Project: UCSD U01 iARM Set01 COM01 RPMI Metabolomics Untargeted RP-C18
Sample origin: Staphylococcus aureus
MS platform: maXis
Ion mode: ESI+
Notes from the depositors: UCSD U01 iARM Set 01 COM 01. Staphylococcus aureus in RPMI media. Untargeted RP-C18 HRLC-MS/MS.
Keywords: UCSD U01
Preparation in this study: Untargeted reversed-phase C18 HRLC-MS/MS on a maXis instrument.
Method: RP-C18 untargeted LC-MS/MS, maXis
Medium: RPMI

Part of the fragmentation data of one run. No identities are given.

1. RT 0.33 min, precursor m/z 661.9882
++++ over 70%: 191.0799
+++ 30 to 70%: 369.1219
++ 10 to 30%: 147.1171	169.0998	359.1630	505.2523	515.2155	516.2135	521.2377	527.2527
+ up to 10%: 148.1235	337.1717	353.1486	389.0224	427.1539	500.2462	506.2614	537.2119

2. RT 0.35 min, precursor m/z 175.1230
++++ over 70%: 70.0717
++ 10 to 30%: 116.0740	130.1015
+ up to 10%: 158.0976

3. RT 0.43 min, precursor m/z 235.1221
++++ over 70%: 110.0762
+++ 30 to 70%: 235.1220
++ 10 to 30%: 162.1068	217.1113
+ up to 10%: 70.0710	82.0585	83.0663	84.0859	93.0502	111.0788	121.0435	125.0756	129.1040	137.0741	146.0632	154.0779	166.0655	207.1272

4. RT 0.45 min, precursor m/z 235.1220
++++ over 70%: 110.0761
+++ 30 to 70%: 235.1223
++ 10 to 30%: 162.1065
+ up to 10%: 70.0719	81.0498	82.0585	83.0657	84.0846	93.0494	111.0794	121.0446	138.0711	146.0634	149.0746	154.0770	166.0649	207.1273	217.1103

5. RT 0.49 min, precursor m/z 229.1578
++++ over 70%: 70.0714
+++ 30 to 70%: 86.1018
++ 10 to 30%: 84.0501	84.0857	110.0758	141.1069
+ up to 10%: 68.0566	69.0731	72.0870	116.0755	125.0744	127.0924	129.1071	139.1295	169.1012	181.1035	183.1149	229.1581

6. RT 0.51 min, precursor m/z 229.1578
++++ over 70%: 70.0715
+++ 30 to 70%: 86.1020
++ 10 to 30%: 72.0873	84.0496	84.0862	110.0769	141.1065
+ up to 10%: 69.0756	71.0752	99.0616	113.0392	125.0769	129.1067	169.1019	181.0996	183.1146	191.0791	210.1364

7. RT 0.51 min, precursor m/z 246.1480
++++ over 70%: 84.0496	86.1021
+++ 30 to 70%: 70.0705	133.0646
++ 10 to 30%: 72.0873	84.0862	102.0604	118.0907	130.0547	130.0892	139.0540	181.1012	183.1162
+ up to 10%: 110.0733	113.1113	116.0392	116.0746	138.0965

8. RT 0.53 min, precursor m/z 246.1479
++++ over 70%: 84.0499	86.1021
+++ 30 to 70%: 133.0645
++ 10 to 30%: 70.0721	72.0873	84.0866	87.0616	102.0592	118.0911	130.0551	130.0903	183.1170
+ up to 10%: 85.0538	110.0757	116.0397	138.0945	139.0543	147.0807

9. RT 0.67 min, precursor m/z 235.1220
++++ over 70%: 110.0761
+++ 30 to 70%: 235.1221
++ 10 to 30%: 146.0643	162.1067
+ up to 10%: 70.0701	81.0508	82.0584	83.0657	93.0497	111.0787	121.0444	137.0769	138.0711	149.0748	154.0767	166.0653	207.1274	217.1115

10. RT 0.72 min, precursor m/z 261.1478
++++ over 70%: 86.1021
+++ 30 to 70%: 130.0547
++ 10 to 30%: 84.0499	132.1067	148.0653
+ up to 10%: 69.0764	84.0862	87.1053	102.0604	110.0760	129.1070	131.0569	147.0818	147.1154

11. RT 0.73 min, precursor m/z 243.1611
++++ over 70%: 70.0720	84.0500	86.1017
+++ 30 to 70%: 84.0863	130.0904	147.1172	180.1165	181.1019
++ 10 to 30%: 72.0867	83.0653	110.0763	129.1059	166.0886	208.1112	209.0971
+ up to 10%: 101.0757	138.0941	226.1570

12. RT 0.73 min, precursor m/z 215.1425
++++ over 70%: 70.0710
++ 10 to 30%: 84.0880	110.0765
+ up to 10%: 71.0738	84.0506	86.1012	116.0754	129.1050	130.0683	215.1444
